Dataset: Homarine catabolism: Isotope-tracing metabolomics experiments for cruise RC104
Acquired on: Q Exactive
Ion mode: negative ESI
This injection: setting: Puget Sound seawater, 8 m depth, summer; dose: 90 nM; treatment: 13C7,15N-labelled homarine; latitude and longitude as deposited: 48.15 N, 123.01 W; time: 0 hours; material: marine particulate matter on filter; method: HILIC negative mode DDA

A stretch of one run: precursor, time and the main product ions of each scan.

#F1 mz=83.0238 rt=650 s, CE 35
[83.0238, 100.0];
[81.0333, 0.8];
[78.9642, 0.7];
[66.9579, 0.8];
[60.9887, 0.7]

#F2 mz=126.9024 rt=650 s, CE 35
[126.9025, 100.0];
[83.0681, 1.9];
[79.9090, 1.8]

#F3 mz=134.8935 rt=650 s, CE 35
[134.8934, 100.0];
[99.9246, 2.9];
[75.0075, 5.0]

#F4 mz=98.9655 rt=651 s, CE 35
[82.7697, 96.1];
[74.4817, 100.0];
[69.9219, 95.5];
[64.2625, 99.4];
[63.7077, 79.3];
[61.8082, 79.7];
[53.5553, 94.3];
[52.5782, 98.4]

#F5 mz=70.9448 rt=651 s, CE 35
[70.9448, 100.0];
[66.8622, 6.9];
[66.3923, 9.0];
[58.1306, 6.2];
[57.4976, 7.3]

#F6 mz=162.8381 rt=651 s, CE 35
[162.8381, 100.0];
[136.0502, 0.8];
[121.0507, 1.8];
[119.0488, 0.6];
[82.0397, 0.7]

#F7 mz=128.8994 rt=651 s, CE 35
[128.8910, 100.0]

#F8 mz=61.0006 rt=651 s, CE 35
[60.9919, 100.0]

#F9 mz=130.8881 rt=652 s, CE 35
[131.0352, 0.9];
[130.8881, 100.0]

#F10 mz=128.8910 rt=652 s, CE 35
[128.8910, 100.0]

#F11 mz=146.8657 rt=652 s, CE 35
[146.8658, 100.0];
[119.0241, 0.6];
[105.0446, 0.9]

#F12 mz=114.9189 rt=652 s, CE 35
[114.9193, 100.0];
[73.0396, 1.2];
[71.0491, 1.6];
[59.0126, 0.9];
[57.0735, 0.8];
[54.9339, 1.0]
